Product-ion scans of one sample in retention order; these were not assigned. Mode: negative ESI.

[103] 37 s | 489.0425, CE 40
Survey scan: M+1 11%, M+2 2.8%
```
78.959[181]
79.957[60]
88.030[29]
96.970[454]
124.008[999]
144.990[28]
165.025[36]
208.975[59]
229.012[77]
243.968[77]
259.022[152]
271.004[161]
303.803[74]
366.386[31]
421.311[34]
437.084[32]
```

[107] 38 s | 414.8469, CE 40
```
59.071[26]
65.993[26]
78.959[172]
79.957[210]
80.965[101]
88.041[83]
89.025[28]
96.970[511]
115.004[35]
124.008[999]
126.004[69]
131.848[28]
132.031[243]
150.023[108]
158.956[27]
173.104[28]
180.034[33]
205.965[27]
209.111[27]
252.055[387]
271.105[105]
277.821[27]
289.034[173]
289.116[85]
290.037[39]
303.794[83]
411.827[33]
```

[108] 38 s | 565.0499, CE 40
```
78.959[22]
79.957[72]
92.928[11]
124.008[999]
181.966[17]
271.004[356]
```

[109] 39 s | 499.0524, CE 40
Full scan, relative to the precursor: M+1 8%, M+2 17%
```
78.959[20]
79.957[40]
96.970[13]
124.008[999]
126.004[17]
183.963[13]
249.022[243]
```

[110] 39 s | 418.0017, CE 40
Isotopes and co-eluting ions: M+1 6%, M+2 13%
```
79.957[72]
124.008[999]
271.004[322]
```

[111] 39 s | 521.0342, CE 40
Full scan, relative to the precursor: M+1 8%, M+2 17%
```
78.959[16]
79.957[45]
89.025[14]
96.970[11]
124.008[999]
126.003[12]
271.004[360]
286.980[20]
303.803[22]
357.998[12]
```

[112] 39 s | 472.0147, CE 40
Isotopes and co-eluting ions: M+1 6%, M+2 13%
```
78.959[21]
79.958[65]
87.009[14]
89.025[95]
92.928[22]
96.970[13]
124.008[999]
125.011[13]
126.003[17]
139.036[13]
146.046[25]
146.984[16]
157.013[15]
181.966[17]
183.964[19]
208.971[15]
208.981[18]
221.985[30]
236.022[35]
249.023[69]
285.858[15]
303.794[19]
303.810[13]
433.952[15]
452.208[12]
```

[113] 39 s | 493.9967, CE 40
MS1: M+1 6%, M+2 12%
```
78.959[11]
79.957[66]
89.025[46]
92.928[12]
94.925[10]
124.008[999]
126.004[52]
145.063[25]
181.966[68]
183.963[90]
257.076[13]
271.004[206]
273.000[17]
303.800[22]
330.999[18]
```

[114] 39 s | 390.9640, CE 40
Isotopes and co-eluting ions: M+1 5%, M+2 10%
```
78.959[30]
79.958[57]
89.025[16]
92.928[13]
96.970[30]
124.008[999]
243.967[110]
271.004[173]
```

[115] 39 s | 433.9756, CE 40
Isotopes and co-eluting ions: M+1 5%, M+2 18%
```
78.959[11]
79.958[76]
89.025[12]
124.008[999]
271.004[219]
286.979[11]
```

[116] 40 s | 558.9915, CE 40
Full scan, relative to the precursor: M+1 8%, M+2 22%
```
78.959[17]
79.958[71]
89.025[51]
124.008[999]
126.004[31]
146.983[14]
148.981[14]
157.102[10]
191.995[17]
208.977[21]
236.022[12]
271.004[340]
273.892[11]
286.979[30]
302.229[11]
303.800[26]
386.701[11]
544.954[11]
```

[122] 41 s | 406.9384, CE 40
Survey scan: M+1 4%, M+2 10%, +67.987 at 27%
```
51.053[17]
78.959[113]
79.958[70]
88.041[125]
89.025[28]
96.970[63]
102.957[58]
112.052[16]
118.051[28]
124.008[999]
126.004[26]
130.062[36]
145.062[18]
154.013[38]
154.063[19]
168.028[16]
171.838[17]
186.940[18]
191.996[25]
208.982[17]
243.966[48]
254.927[24]
260.082[15]
268.894[15]
271.004[142]
303.793[30]
304.345[16]
323.039[18]
```

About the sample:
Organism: Homo sapiens
MS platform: Thermo Q Exactive HF-X Orbitrap
Material: monocytes (cultured cells)
Method: reversed phase C18, negative mode
Treatment: untreated control
Run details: chromatography: Reversed phase; ACQUITY UPLC BEH C18 (100 x 2.1mm,1.7um); sample source: Cultured cells
Study: Lactate activates trained immunity by fueling the tricarboxylic acid cycle and regulating histone lactylation
Accession: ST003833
